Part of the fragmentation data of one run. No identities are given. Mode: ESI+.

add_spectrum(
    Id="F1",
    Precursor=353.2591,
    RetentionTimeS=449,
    m_z=np.array([98.003, 111.113, 123.077, 211.032, 223.202, 245.230, 263.238, 291.248, 311.683, 313.294, 347.392, 350.768, 351.222, 353.264]),
    rel=np.array([9, 10, 9, 9, 10, 8, 18, 9, 9, 10, 9, 9, 12, 100])
)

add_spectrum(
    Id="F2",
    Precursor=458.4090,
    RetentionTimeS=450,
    m_z=np.array([129.025, 133.081, 149.128, 199.094, 226.212, 242.213, 254.152, 339.209, 339.324, 427.285, 438.211, 439.354, 441.258, 456.409]),
    rel=np.array([45, 41, 44, 41, 46, 55, 47, 46, 95, 50, 42, 43, 48, 100])
)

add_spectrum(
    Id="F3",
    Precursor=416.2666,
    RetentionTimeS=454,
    m_z=np.array([102.063, 133.067, 151.105, 153.160, 190.118, 285.240, 311.296, 315.132, 333.238, 413.281, 413.339, 414.079, 414.389, 416.272]),
    rel=np.array([25, 20, 21, 17, 23, 20, 18, 23, 21, 19, 19, 19, 24, 100])
)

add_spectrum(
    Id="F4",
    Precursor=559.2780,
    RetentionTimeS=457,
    m_z=np.array([127.149, 142.941, 149.060, 250.227, 299.202, 364.248, 381.200, 391.178, 391.283, 425.169, 455.324, 479.391, 544.384, 557.534]),
    rel=np.array([52, 100, 50, 58, 63, 56, 62, 57, 56, 50, 51, 77, 51, 55])
)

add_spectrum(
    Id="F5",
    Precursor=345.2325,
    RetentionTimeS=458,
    m_z=np.array([105.032, 106.032, 133.060, 163.078, 233.222, 235.248, 245.230, 260.204, 281.344, 290.291, 299.192, 300.160, 324.185, 343.218]),
    rel=np.array([67, 65, 58, 85, 73, 57, 67, 57, 58, 62, 55, 100, 77, 57])
)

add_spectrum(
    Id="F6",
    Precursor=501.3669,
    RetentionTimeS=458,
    m_z=np.array([224.065, 235.132, 243.094, 281.131, 306.145, 313.266, 314.278, 445.285, 457.212, 485.854, 499.320, 499.350, 499.387, 501.371]),
    rel=np.array([20, 17, 16, 15, 19, 15, 20, 18, 16, 23, 29, 19, 24, 100])
)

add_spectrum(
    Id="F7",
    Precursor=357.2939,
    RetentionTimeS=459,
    m_z=np.array([93.069, 103.033, 110.949, 126.143, 153.163, 193.002, 247.243, 265.254, 266.253, 319.198, 339.284, 339.341, 340.296, 341.290]),
    rel=np.array([18, 24, 17, 21, 20, 17, 66, 100, 18, 20, 49, 22, 32, 20])
)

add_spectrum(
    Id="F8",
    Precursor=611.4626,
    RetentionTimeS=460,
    m_z=np.array([95.085, 112.110, 126.884, 133.086, 154.019, 221.145, 241.198, 249.167, 330.297, 354.217, 373.679, 416.254, 510.350, 609.445]),
    rel=np.array([77, 84, 89, 90, 77, 84, 87, 98, 82, 87, 79, 87, 87, 100])
)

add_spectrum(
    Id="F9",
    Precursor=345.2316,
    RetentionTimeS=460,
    m_z=np.array([102.906, 123.095, 125.095, 163.077, 201.129, 217.191, 220.929, 253.255, 279.095, 279.228, 305.250, 327.292, 343.215, 343.375]),
    rel=np.array([96, 100, 90, 73, 80, 80, 78, 84, 92, 76, 86, 78, 76, 76])
)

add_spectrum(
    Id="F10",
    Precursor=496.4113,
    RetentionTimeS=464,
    m_z=np.array([107.084, 149.103, 184.066, 226.950, 285.287, 299.254, 339.286, 376.203, 376.783, 390.316, 479.396, 480.405, 493.322, 493.358]),
    rel=np.array([18, 19, 20, 21, 24, 24, 21, 21, 30, 21, 100, 29, 20, 24])
)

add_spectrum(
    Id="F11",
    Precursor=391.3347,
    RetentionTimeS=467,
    m_z=np.array([110.977, 139.148, 150.021, 162.017, 177.122, 195.126, 232.894, 251.172, 278.251, 285.277, 286.283, 325.210, 329.297, 391.339]),
    rel=np.array([14, 14, 19, 23, 26, 23, 18, 18, 18, 17, 15, 21, 29, 100])
)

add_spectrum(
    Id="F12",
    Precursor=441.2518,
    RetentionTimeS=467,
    m_z=np.array([129.095, 142.936, 147.115, 185.077, 187.087, 260.246, 284.169, 294.364, 302.686, 311.247, 425.345, 435.112, 436.097, 438.219]),
    rel=np.array([94, 100, 71, 92, 100, 69, 67, 77, 94, 73, 69, 63, 75, 69])
)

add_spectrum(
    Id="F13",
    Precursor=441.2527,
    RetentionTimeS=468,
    m_z=np.array([106.880, 142.940, 202.105, 234.135, 234.809, 249.180, 283.237, 293.166, 311.265, 327.262, 424.344, 425.362, 436.983, 441.259]),
    rel=np.array([16, 13, 12, 13, 13, 12, 13, 13, 14, 12, 13, 14, 15, 100])
)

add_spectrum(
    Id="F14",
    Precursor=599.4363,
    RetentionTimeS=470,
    m_z=np.array([95.089, 149.099, 161.093, 209.105, 277.190, 313.220, 319.192, 337.199, 361.158, 433.259, 481.355, 549.718, 597.383, 597.442]),
    rel=np.array([57, 58, 57, 58, 63, 59, 58, 57, 59, 62, 61, 61, 100, 62])
)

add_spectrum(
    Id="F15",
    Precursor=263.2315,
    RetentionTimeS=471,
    m_z=np.array([94.098, 121.030, 133.098, 135.118, 176.993, 179.091, 189.797, 200.255, 205.086, 227.912, 245.225, 261.107, 261.163, 261.277]),
    rel=np.array([48, 55, 43, 51, 52, 70, 43, 48, 46, 47, 45, 100, 45, 57])
)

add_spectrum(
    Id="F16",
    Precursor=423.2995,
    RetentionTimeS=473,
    m_z=np.array([123.967, 135.044, 142.980, 171.145, 206.205, 217.215, 228.213, 265.716, 313.211, 339.183, 340.295, 381.196, 398.772, 421.322]),
    rel=np.array([39, 32, 40, 40, 42, 34, 34, 38, 100, 37, 39, 39, 50, 53])
)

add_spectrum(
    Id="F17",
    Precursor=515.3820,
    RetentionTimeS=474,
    m_z=np.array([192.127, 207.918, 227.108, 257.243, 276.157, 313.220, 321.249, 354.247, 372.257, 419.345, 470.750, 492.373, 501.353, 515.389]),
    rel=np.array([12, 10, 11, 13, 18, 11, 14, 12, 10, 10, 13, 17, 11, 100])
)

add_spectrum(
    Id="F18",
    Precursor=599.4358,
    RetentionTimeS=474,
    m_z=np.array([149.101, 179.105, 201.127, 270.200, 313.218, 340.291, 364.237, 371.233, 459.099, 498.447, 517.457, 596.376, 596.533, 596.577]),
    rel=np.array([78, 68, 69, 68, 100, 66, 78, 80, 97, 66, 72, 83, 86, 85])
)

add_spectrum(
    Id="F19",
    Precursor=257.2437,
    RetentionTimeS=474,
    m_z=np.array([135.114, 137.095, 149.133, 215.201, 221.155, 221.220]),
    rel=np.array([64, 75, 100, 58, 49, 68])
)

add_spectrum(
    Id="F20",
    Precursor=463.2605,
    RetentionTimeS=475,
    m_z=np.array([109.100, 132.948, 209.995, 383.313, 384.318, 384.347, 384.359, 392.332, 393.224, 421.300, 443.364, 460.277, 461.281, 461.348]),
    rel=np.array([19, 22, 19, 100, 15, 14, 16, 16, 17, 19, 18, 21, 31, 20])
)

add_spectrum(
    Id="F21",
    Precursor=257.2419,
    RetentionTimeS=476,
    m_z=np.array([102.924, 121.103, 133.976, 145.130, 149.133, 205.192, 205.988, 212.115]),
    rel=np.array([54, 75, 58, 67, 91, 63, 88, 100])
)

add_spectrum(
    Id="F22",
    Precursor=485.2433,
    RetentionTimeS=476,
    m_z=np.array([137.134, 201.904, 226.943, 313.266, 347.240, 360.138, 407.307, 425.335, 469.359, 470.366, 475.661, 482.382, 483.324, 483.379]),
    rel=np.array([73, 61, 76, 62, 71, 62, 59, 100, 58, 65, 67, 62, 64, 61])
)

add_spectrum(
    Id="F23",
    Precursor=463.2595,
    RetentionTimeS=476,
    m_z=np.array([125.022, 163.146, 169.121, 189.047, 271.012, 299.234, 332.146, 381.313, 383.311, 398.260, 421.345, 425.321, 461.209, 461.319]),
    rel=np.array([37, 35, 33, 33, 34, 33, 34, 37, 100, 40, 36, 31, 34, 82])
)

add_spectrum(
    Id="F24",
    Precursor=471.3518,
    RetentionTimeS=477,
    m_z=np.array([175.092, 185.894, 291.265, 309.273, 321.860, 353.125, 355.902, 359.214, 405.305, 407.287, 411.340, 432.311, 455.340, 469.349]),
    rel=np.array([90, 82, 98, 86, 76, 84, 82, 80, 78, 94, 80, 88, 96, 100])
)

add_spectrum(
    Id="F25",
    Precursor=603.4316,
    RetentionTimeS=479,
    m_z=np.array([108.030, 124.080, 199.128, 199.994, 218.208, 245.290, 298.171, 328.280, 328.702, 450.956, 535.343, 595.906, 599.322, 601.394]),
    rel=np.array([70, 86, 85, 79, 70, 83, 68, 71, 79, 76, 100, 71, 71, 98])
)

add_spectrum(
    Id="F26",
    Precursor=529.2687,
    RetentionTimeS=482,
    m_z=np.array([88.985, 131.002, 142.936, 177.219, 208.953, 219.055, 234.227, 327.288, 329.214, 337.265, 342.804, 397.287, 423.975, 498.149]),
    rel=np.array([55, 57, 100, 49, 57, 73, 54, 51, 52, 54, 63, 52, 65, 52])
)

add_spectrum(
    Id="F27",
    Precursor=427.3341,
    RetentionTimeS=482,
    m_z=np.array([113.056, 135.077, 226.961, 294.225, 299.196, 303.241, 315.221, 321.317, 331.225, 387.243, 393.370, 425.288, 425.323, 427.339]),
    rel=np.array([15, 13, 14, 20, 11, 15, 11, 14, 18, 12, 12, 41, 13, 100])
)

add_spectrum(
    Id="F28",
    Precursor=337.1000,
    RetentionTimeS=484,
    m_z=np.array([97.102, 135.049, 139.113, 210.082, 261.191, 274.295, 282.698, 289.201, 297.268, 303.314, 333.195, 335.204, 335.257, 337.105]),
    rel=np.array([10, 14, 15, 11, 10, 13, 8, 10, 9, 12, 14, 8, 12, 100])
)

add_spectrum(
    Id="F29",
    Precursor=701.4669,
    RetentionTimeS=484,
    m_z=np.array([233.043, 285.197, 377.240, 423.300, 433.736, 477.290, 562.873, 563.718, 630.123, 636.107, 698.414, 698.488, 698.776, 699.781]),
    rel=np.array([70, 63, 75, 73, 62, 80, 59, 73, 68, 61, 63, 100, 75, 72])
)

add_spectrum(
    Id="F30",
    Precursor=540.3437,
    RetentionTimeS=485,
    m_z=np.array([104.937, 213.166, 221.143, 283.274, 327.220, 443.343, 465.321, 529.397, 529.873, 532.093, 537.360, 537.870, 538.083, 538.412]),
    rel=np.array([64, 59, 64, 62, 69, 74, 61, 91, 73, 61, 100, 89, 65, 85])
)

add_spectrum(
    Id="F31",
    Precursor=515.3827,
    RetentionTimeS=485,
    m_z=np.array([123.040, 188.099, 219.103, 254.137, 265.159, 276.158, 286.253, 298.168, 488.337, 497.302, 507.360, 507.859, 513.296, 513.371]),
    rel=np.array([50, 47, 34, 41, 32, 32, 44, 39, 37, 36, 52, 36, 44, 100])
)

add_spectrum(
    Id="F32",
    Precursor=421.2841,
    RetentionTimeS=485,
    m_z=np.array([125.137, 207.147, 238.237, 277.157, 279.249, 314.218, 341.177, 351.219, 401.321, 405.351, 406.364, 411.976, 419.270, 419.311]),
    rel=np.array([37, 37, 34, 39, 42, 35, 36, 34, 34, 100, 34, 43, 46, 36])
)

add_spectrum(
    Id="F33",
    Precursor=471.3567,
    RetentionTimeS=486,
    m_z=np.array([105.997, 185.115, 190.898, 235.144, 245.227, 259.219, 280.820, 336.268, 340.339, 392.896, 401.276, 435.474, 451.345, 469.342]),
    rel=np.array([53, 62, 62, 49, 53, 54, 53, 57, 53, 72, 54, 57, 53, 100])
)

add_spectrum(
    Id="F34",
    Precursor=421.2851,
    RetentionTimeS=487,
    m_z=np.array([78.071, 84.032, 155.996, 181.119, 259.213, 318.377, 327.144, 339.278, 376.188, 376.246, 405.109, 405.345, 419.267, 419.315]),
    rel=np.array([87, 61, 54, 81, 76, 63, 61, 83, 57, 89, 54, 65, 70, 100])
)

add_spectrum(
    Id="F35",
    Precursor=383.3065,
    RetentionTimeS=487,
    m_z=np.array([157.019, 187.054, 195.023, 199.141, 201.169, 229.031, 300.184, 319.308, 330.692, 340.794, 341.206, 358.193, 359.175, 381.289]),
    rel=np.array([86, 81, 97, 94, 84, 78, 83, 94, 88, 73, 75, 100, 80, 78])
)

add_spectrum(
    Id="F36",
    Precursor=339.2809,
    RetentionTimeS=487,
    m_z=np.array([109.104, 114.089, 209.142, 211.764, 229.981, 235.782, 288.010, 293.252, 293.281, 295.113, 302.288, 322.113, 337.106, 339.285]),
    rel=np.array([3, 5, 4, 3, 3, 4, 3, 3, 3, 3, 3, 3, 23, 100])
)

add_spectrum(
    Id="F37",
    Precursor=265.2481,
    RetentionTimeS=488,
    m_z=np.array([109.091, 125.130, 135.119, 149.130, 163.113, 163.143, 230.745, 238.295, 247.243, 248.247, 249.113, 252.872, 263.123, 263.159]),
    rel=np.array([54, 64, 60, 91, 44, 52, 76, 48, 100, 52, 56, 50, 69, 44])
)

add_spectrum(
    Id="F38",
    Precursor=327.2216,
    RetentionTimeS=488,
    m_z=np.array([87.997, 109.104, 128.062, 186.154, 209.122, 210.203, 228.198, 248.238, 253.249, 260.724, 266.258, 286.280, 299.275, 325.194]),
    rel=np.array([61, 91, 73, 59, 68, 74, 64, 56, 77, 62, 100, 64, 64, 97])
)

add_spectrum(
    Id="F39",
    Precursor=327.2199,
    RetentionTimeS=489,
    m_z=np.array([96.089, 140.155, 143.142, 144.153, 167.151, 224.204, 253.240, 263.226, 266.258, 279.228, 281.247, 285.272, 325.156, 325.198]),
    rel=np.array([75, 88, 68, 73, 83, 68, 58, 73, 80, 51, 53, 76, 63, 100])
)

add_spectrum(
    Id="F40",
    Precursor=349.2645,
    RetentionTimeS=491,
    m_z=np.array([115.920, 117.106, 160.838, 252.104, 289.281, 303.865, 306.246, 308.266, 311.099, 314.754, 333.376, 334.850, 347.180, 347.247]),
    rel=np.array([53, 59, 67, 92, 61, 86, 71, 76, 51, 71, 65, 69, 96, 100])
)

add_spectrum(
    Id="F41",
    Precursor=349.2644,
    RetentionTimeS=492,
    m_z=np.array([75.065, 139.036, 168.888, 187.038, 202.795, 282.173, 308.214, 308.797, 314.214, 327.227, 335.283, 345.081, 347.199, 349.269]),
    rel=np.array([12, 10, 11, 13, 8, 9, 8, 10, 10, 12, 10, 11, 12, 100])
)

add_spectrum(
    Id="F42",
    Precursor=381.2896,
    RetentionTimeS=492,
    m_z=np.array([109.100, 123.121, 126.023, 253.192, 257.179, 266.148, 315.225, 337.163, 339.201, 339.322, 340.375, 341.191, 359.198, 379.275]),
    rel=np.array([93, 100, 63, 72, 74, 93, 67, 69, 67, 89, 69, 83, 80, 85])
)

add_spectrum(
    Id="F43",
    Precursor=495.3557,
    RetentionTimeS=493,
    m_z=np.array([180.891, 193.118, 226.950, 293.130, 323.186, 366.874, 381.291, 422.297, 430.897, 438.361, 491.866, 492.294, 493.326, 493.372]),
    rel=np.array([91, 87, 62, 80, 73, 84, 64, 78, 78, 64, 64, 67, 93, 100])
)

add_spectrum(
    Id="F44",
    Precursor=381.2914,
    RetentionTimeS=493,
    m_z=np.array([162.197, 199.842, 215.032, 261.776, 264.932, 293.273, 295.079, 315.232, 321.128, 339.169, 368.350, 376.934, 379.155, 381.296]),
    rel=np.array([12, 10, 10, 11, 10, 10, 12, 10, 11, 8, 8, 7, 10, 100])
)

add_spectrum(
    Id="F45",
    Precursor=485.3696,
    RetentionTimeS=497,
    m_z=np.array([155.102, 226.961, 227.120, 229.073, 253.198, 302.143, 330.312, 376.419, 385.236, 420.903, 445.377, 482.385, 483.351, 483.382]),
    rel=np.array([56, 45, 52, 49, 46, 55, 49, 58, 45, 50, 48, 44, 100, 51])
)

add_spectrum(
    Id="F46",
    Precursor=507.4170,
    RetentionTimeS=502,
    m_z=np.array([101.058, 113.128, 133.087, 153.170, 177.110, 265.161, 283.175, 303.910, 313.308, 357.333, 378.218, 432.845, 505.373, 507.421]),
    rel=np.array([22, 23, 49, 25, 25, 39, 26, 26, 48, 42, 31, 25, 23, 100])
)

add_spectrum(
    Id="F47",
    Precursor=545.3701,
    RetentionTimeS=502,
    m_z=np.array([178.987, 265.149, 272.199, 275.179, 299.261, 339.220, 446.092, 477.420, 503.365, 533.153, 542.412, 542.481, 543.270, 543.397]),
    rel=np.array([68, 100, 82, 70, 67, 78, 73, 50, 82, 63, 60, 78, 52, 80])
)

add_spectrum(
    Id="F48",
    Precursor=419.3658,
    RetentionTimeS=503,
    m_z=np.array([76.001, 131.087, 133.087, 145.942, 148.958, 155.184, 177.109, 195.123, 196.142, 225.276, 269.291, 293.225, 371.340, 374.307]),
    rel=np.array([54, 46, 100, 51, 47, 47, 63, 60, 51, 60, 47, 47, 52, 51])
)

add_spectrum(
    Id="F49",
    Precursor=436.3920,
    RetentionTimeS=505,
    m_z=np.array([133.090, 165.112, 184.894, 225.046, 313.231, 317.352, 370.868, 394.673, 416.346, 419.371, 420.379, 421.373, 434.237, 434.341]),
    rel=np.array([19, 24, 18, 20, 20, 19, 23, 21, 20, 100, 41, 18, 23, 19])
)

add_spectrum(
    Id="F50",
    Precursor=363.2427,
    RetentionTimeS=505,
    m_z=np.array([136.178, 175.150, 203.968, 226.954, 251.122, 276.197, 287.284, 306.020, 311.686, 315.238, 329.211, 346.988, 361.143, 361.234]),
    rel=np.array([72, 60, 100, 75, 49, 91, 67, 74, 95, 60, 51, 70, 60, 74])
)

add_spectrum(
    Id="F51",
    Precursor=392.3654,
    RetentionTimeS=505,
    m_z=np.array([134.089, 151.097, 152.101, 159.119, 201.847, 213.096, 311.718, 313.303, 340.185, 346.784, 375.347, 375.424, 376.345, 377.349]),
    rel=np.array([12, 19, 14, 16, 11, 12, 11, 10, 11, 10, 100, 9, 52, 18])
)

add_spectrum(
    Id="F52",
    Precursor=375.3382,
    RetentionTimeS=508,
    m_z=np.array([151.104, 167.200, 174.973, 225.249, 262.904, 297.315, 304.176, 329.835, 356.310, 373.194, 375.343]),
    rel=np.array([94, 12, 88, 27, 71, 88, 55, 14, 20, 78, 100])
)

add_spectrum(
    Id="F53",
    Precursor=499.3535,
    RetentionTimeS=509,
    m_z=np.array([146.110, 158.967, 198.095, 226.951, 252.871, 314.249, 459.324, 459.388, 466.810, 482.188, 495.838, 496.288, 496.340, 496.844]),
    rel=np.array([54, 100, 48, 91, 51, 63, 76, 56, 49, 60, 51, 53, 79, 58])
)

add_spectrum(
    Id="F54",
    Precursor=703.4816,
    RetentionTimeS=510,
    m_z=np.array([294.945, 338.102, 362.926, 365.142, 385.201, 430.911, 523.285, 566.877, 586.140, 657.710, 699.481, 700.493, 701.445, 701.498]),
    rel=np.array([53, 53, 93, 59, 46, 100, 57, 71, 47, 56, 49, 69, 54, 77])
)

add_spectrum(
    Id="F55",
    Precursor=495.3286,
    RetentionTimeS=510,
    m_z=np.array([164.825, 202.090, 205.126, 226.951, 249.012, 318.799, 323.274, 362.930, 424.257, 429.290, 430.914, 453.779, 465.371, 493.350]),
    rel=np.array([44, 50, 34, 100, 40, 44, 37, 31, 39, 30, 64, 37, 38, 74])
)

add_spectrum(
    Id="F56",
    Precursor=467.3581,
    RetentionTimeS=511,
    m_z=np.array([306.002, 322.162, 350.775, 392.355, 418.085, 422.353, 424.357, 427.296, 441.345, 442.336, 464.981, 465.287, 465.355, 467.364]),
    rel=np.array([33, 27, 37, 28, 37, 31, 40, 26, 27, 26, 26, 84, 67, 100])
)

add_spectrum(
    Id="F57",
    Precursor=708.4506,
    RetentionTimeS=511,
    m_z=np.array([144.074, 227.952, 309.259, 365.136, 367.146, 432.282, 673.646, 704.503, 705.447, 705.816, 705.988, 706.492, 706.856, 708.459]),
    rel=np.array([10, 9, 9, 13, 9, 9, 9, 10, 17, 12, 27, 11, 10, 100])
)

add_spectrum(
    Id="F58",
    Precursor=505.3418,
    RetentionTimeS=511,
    m_z=np.array([185.883, 253.743, 268.230, 269.226, 282.283, 297.896, 302.804, 351.287, 370.949, 406.773, 463.346, 464.362, 485.359, 502.343]),
    rel=np.array([67, 72, 79, 97, 79, 100, 84, 72, 77, 75, 67, 70, 79, 75])
)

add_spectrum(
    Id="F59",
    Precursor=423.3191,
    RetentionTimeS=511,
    m_z=np.array([135.047, 192.044, 203.170, 273.129, 313.305, 334.814, 364.784, 365.316, 377.015, 385.159, 393.776, 420.315, 421.226, 421.377]),
    rel=np.array([56, 59, 67, 77, 58, 55, 87, 70, 58, 62, 59, 78, 100, 75])
)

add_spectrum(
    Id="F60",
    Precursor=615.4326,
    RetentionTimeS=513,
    m_z=np.array([222.103, 329.235, 415.271, 417.212, 425.336, 428.351, 433.234, 472.081, 514.504, 548.352, 586.363, 593.799, 613.057, 615.437]),
    rel=np.array([30, 19, 19, 24, 19, 20, 32, 21, 20, 21, 23, 20, 35, 100])
)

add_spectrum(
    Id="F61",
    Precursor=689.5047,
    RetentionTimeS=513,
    m_z=np.array([95.083, 109.106, 257.073, 261.120, 317.202, 435.262, 460.887, 517.402, 659.407, 684.391, 686.450, 686.951, 687.444, 687.528]),
    rel=np.array([13, 12, 14, 11, 14, 12, 12, 13, 12, 14, 100, 94, 14, 13])
)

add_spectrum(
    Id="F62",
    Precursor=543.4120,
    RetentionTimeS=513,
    m_z=np.array([142.935, 314.260, 328.196, 347.247, 355.248, 367.705, 390.249, 429.340, 473.237, 476.754, 477.350, 484.070, 540.841, 541.367]),
    rel=np.array([100, 65, 73, 85, 64, 65, 67, 69, 65, 65, 73, 69, 95, 75])
)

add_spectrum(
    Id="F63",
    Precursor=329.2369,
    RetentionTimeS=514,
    m_z=np.array([125.097, 167.102, 192.811, 194.204, 210.252, 225.960, 261.110, 263.123, 268.263, 286.282, 287.280, 317.386, 327.248, 329.240]),
    rel=np.array([16, 24, 22, 15, 21, 9, 18, 17, 18, 33, 18, 10, 18, 100])
)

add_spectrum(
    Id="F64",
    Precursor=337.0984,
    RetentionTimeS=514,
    m_z=np.array([150.140, 201.124, 217.039, 226.973, 229.851, 229.975, 241.844, 284.356, 296.996, 321.170, 321.320, 335.214, 335.305]),
    rel=np.array([87, 33, 77, 29, 46, 73, 87, 100, 35, 73, 87, 81, 85])
)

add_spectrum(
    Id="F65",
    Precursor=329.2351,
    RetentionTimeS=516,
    m_z=np.array([123.900, 131.104, 174.161, 177.051, 229.152, 245.888, 263.124, 267.259, 286.283, 287.277, 304.302]),
    rel=np.array([31, 37, 47, 37, 16, 31, 45, 43, 100, 55, 36])
)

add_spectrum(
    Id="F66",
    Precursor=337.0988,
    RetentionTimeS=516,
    m_z=np.array([135.049, 181.118, 209.228, 212.755, 249.151, 260.904, 261.267, 276.895, 303.309, 322.309, 334.216, 335.185, 335.214, 335.290]),
    rel=np.array([47, 63, 80, 25, 90, 76, 61, 80, 67, 67, 90, 100, 53, 41])
)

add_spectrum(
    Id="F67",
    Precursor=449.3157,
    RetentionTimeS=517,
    m_z=np.array([222.040, 226.949, 248.159, 254.759, 288.054, 288.855, 337.283, 352.395, 370.807, 411.370, 427.227, 446.794, 447.298, 447.341]),
    rel=np.array([37, 42, 51, 46, 30, 29, 29, 37, 47, 33, 34, 49, 100, 52])
)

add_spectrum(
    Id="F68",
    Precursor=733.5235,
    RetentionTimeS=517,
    m_z=np.array([188.092, 309.147, 372.165, 403.244, 457.288, 547.448, 643.647, 663.460, 664.409, 679.106, 697.438, 730.537, 731.496, 732.022]),
    rel=np.array([77, 72, 68, 73, 100, 82, 80, 67, 78, 73, 77, 73, 97, 90])
)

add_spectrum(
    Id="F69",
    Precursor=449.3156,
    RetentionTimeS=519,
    m_z=np.array([178.985, 235.138, 288.825, 324.181, 327.278, 331.352, 334.213, 383.711, 407.307, 412.344, 415.348, 446.281, 447.274, 447.329]),
    rel=np.array([46, 58, 38, 47, 35, 35, 41, 38, 46, 33, 40, 33, 35, 100])
)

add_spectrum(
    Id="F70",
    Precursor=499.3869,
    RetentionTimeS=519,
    m_z=np.array([158.966, 182.964, 202.905, 226.952, 250.885, 272.045, 303.816, 351.216, 362.921, 363.933, 429.296, 435.308, 497.299, 497.368]),
    rel=np.array([19, 17, 16, 100, 18, 15, 15, 16, 15, 17, 18, 15, 19, 28])
)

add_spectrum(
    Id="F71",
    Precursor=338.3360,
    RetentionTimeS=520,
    m_z=np.array([119.111, 125.104, 143.082, 157.097, 164.152, 210.809, 212.199, 265.256, 293.283, 303.300, 304.073, 307.125, 321.316, 324.167]),
    rel=np.array([100, 52, 84, 75, 70, 63, 68, 63, 59, 73, 67, 51, 78, 68])
)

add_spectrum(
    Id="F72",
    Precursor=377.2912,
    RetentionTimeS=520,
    m_z=np.array([91.114, 144.883, 157.984, 158.958, 161.948, 169.087, 248.950, 279.837, 325.185, 344.807, 366.176, 375.351]),
    rel=np.array([45, 75, 100, 71, 100, 75, 61, 45, 57, 51, 69, 27])
)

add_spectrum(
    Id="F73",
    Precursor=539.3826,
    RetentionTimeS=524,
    m_z=np.array([109.073, 200.946, 229.053, 270.969, 336.922, 337.942, 360.327, 431.326, 468.357, 479.313, 503.311, 510.328, 522.335, 537.288]),
    rel=np.array([77, 49, 66, 68, 47, 85, 79, 100, 75, 75, 68, 74, 100, 60])
)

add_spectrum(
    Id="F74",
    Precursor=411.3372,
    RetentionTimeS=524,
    m_z=np.array([121.061, 226.820, 275.784, 321.321, 326.044, 330.067, 342.969, 409.185, 409.330, 409.729]),
    rel=np.array([100, 87, 50, 71, 77, 60, 92, 52, 67, 40])
)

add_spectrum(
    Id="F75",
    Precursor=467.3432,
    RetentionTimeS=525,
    m_z=np.array([185.907, 209.111, 323.254, 323.780, 333.184, 386.187, 436.738, 447.274, 461.820, 464.355, 465.160, 465.336, 465.344]),
    rel=np.array([72, 75, 96, 98, 72, 70, 42, 66, 36, 75, 100, 83, 96])
)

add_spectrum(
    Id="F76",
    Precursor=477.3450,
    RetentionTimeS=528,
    m_z=np.array([143.111, 249.151, 273.102, 278.191, 307.180, 407.194, 412.307, 413.258, 417.333, 437.343, 444.311, 454.347, 475.260, 475.319]),
    rel=np.array([88, 72, 98, 56, 70, 81, 68, 58, 95, 82, 89, 58, 84, 100])
)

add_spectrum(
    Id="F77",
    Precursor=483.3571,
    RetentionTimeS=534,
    m_z=np.array([207.101, 233.170, 236.908, 345.225, 349.074, 377.207, 383.270, 442.320, 480.324, 480.843, 481.258, 481.311, 481.348, 481.835]),
    rel=np.array([33, 45, 55, 50, 28, 48, 33, 50, 48, 44, 35, 48, 100, 45])
)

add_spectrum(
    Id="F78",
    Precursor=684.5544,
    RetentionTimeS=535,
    m_z=np.array([185.194, 209.110, 335.808, 613.451, 614.378, 641.997, 659.427, 671.435, 681.551, 682.491, 682.644, 682.699, 682.980, 684.553]),
    rel=np.array([32, 44, 31, 36, 32, 32, 33, 38, 58, 31, 59, 45, 83, 100])
)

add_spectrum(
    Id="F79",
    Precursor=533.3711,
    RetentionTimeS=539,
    m_z=np.array([122.101, 226.957, 239.248, 281.284, 362.934, 413.366, 455.357, 455.871, 471.346, 513.655, 523.463, 530.379, 531.371, 531.870]),
    rel=np.array([34, 31, 28, 31, 30, 33, 28, 27, 27, 37, 36, 46, 28, 100])
)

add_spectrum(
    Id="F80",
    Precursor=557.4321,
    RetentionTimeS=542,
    m_z=np.array([154.125, 184.899, 217.024, 288.047, 289.072, 301.230, 422.870, 491.394, 513.295, 520.268, 554.388, 555.352, 555.414, 555.469]),
    rel=np.array([98, 73, 88, 69, 90, 98, 84, 86, 78, 82, 78, 100, 88, 69])
)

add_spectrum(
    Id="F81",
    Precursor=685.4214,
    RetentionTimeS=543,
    m_z=np.array([121.100, 212.123, 264.126, 283.254, 311.138, 355.233, 416.298, 429.076, 498.878, 579.425, 659.443, 667.461, 682.625, 683.506]),
    rel=np.array([68, 57, 64, 65, 65, 62, 55, 72, 71, 70, 74, 72, 100, 83])
)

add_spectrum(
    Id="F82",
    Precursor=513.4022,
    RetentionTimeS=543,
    m_z=np.array([137.092, 242.917, 245.237, 294.945, 311.932, 345.214, 362.936, 381.301, 410.265, 411.358, 471.383, 481.289, 511.327, 511.401]),
    rel=np.array([52, 37, 62, 62, 56, 52, 56, 51, 44, 39, 100, 46, 62, 44])
)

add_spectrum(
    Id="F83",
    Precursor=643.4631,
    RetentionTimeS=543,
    m_z=np.array([215.058, 227.195, 229.116, 255.229, 306.169, 378.911, 481.246, 551.283, 576.821, 577.405, 621.067, 640.503, 640.535, 641.530]),
    rel=np.array([44, 47, 67, 57, 45, 47, 44, 54, 57, 46, 60, 100, 72, 49])
)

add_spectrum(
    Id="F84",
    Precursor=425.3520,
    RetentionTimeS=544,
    m_z=np.array([111.988, 122.989, 252.186, 266.285, 288.937, 311.261, 340.762, 358.279, 370.325, 396.970, 407.757, 423.230, 423.361, 423.414]),
    rel=np.array([100, 71, 59, 78, 78, 92, 86, 29, 84, 86, 59, 61, 100, 69])
)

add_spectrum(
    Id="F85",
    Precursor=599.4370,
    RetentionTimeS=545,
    m_z=np.array([273.165, 332.911, 364.084, 392.927, 442.408, 463.189, 465.350, 564.360, 564.890, 568.396, 577.686, 596.115, 596.522, 597.453]),
    rel=np.array([74, 62, 66, 71, 71, 65, 72, 69, 63, 68, 69, 100, 72, 83])
)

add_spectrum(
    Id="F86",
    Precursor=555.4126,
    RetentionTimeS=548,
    m_z=np.array([200.961, 277.303, 281.255, 348.953, 353.814, 353.960, 381.656, 398.197, 415.187, 441.297, 521.376, 523.324, 553.380, 555.421]),
    rel=np.array([9, 10, 8, 11, 10, 11, 8, 9, 12, 9, 10, 9, 11, 100])
)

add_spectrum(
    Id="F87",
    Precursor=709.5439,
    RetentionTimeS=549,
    m_z=np.array([229.876, 242.942, 252.892, 281.004, 359.176, 365.127, 430.902, 432.974, 455.338, 509.821, 543.387, 577.468, 684.076, 684.129]),
    rel=np.array([80, 100, 87, 85, 78, 85, 76, 96, 80, 93, 84, 91, 87, 91])
)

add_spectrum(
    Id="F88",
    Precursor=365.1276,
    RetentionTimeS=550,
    m_z=np.array([86.103, 90.977, 158.966, 182.969, 226.953, 236.211, 243.110, 249.806, 289.736, 291.157, 337.792, 352.053, 363.220, 363.303]),
    rel=np.array([28, 38, 84, 33, 100, 23, 31, 40, 32, 26, 27, 35, 28, 25])
)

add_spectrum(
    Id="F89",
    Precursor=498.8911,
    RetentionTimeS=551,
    m_z=np.array([106.077, 140.068, 158.959, 164.042, 184.892, 226.949, 227.030, 228.959, 292.928, 294.969, 362.929, 430.910, 497.312, 497.354]),
    rel=np.array([12, 15, 12, 12, 12, 100, 13, 13, 12, 12, 24, 13, 14, 14])
)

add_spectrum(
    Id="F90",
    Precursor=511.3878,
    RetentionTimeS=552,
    m_z=np.array([219.957, 226.951, 235.169, 250.243, 258.144, 260.882, 304.254, 306.898, 414.497, 470.373, 493.262, 508.356, 508.854, 509.335]),
    rel=np.array([47, 100, 49, 47, 75, 55, 64, 90, 55, 59, 81, 46, 59, 53])
)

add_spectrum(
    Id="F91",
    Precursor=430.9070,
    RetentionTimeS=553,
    m_z=np.array([90.979, 106.965, 158.964, 184.885, 194.110, 196.884, 200.225, 226.952, 227.066, 227.953, 294.949, 312.301, 396.352, 429.318]),
    rel=np.array([30, 11, 13, 10, 11, 14, 11, 100, 10, 12, 11, 11, 12, 12])
)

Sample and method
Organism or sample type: Homo sapiens
Mass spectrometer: maXis
Preparation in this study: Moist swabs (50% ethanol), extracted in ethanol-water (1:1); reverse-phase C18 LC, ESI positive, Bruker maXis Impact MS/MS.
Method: electrospray ionization (positive), C18 reverse phase, maXis Impact
Clinical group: healthy
Extract: ethanol-water (1:1)
Material: skin swab
Data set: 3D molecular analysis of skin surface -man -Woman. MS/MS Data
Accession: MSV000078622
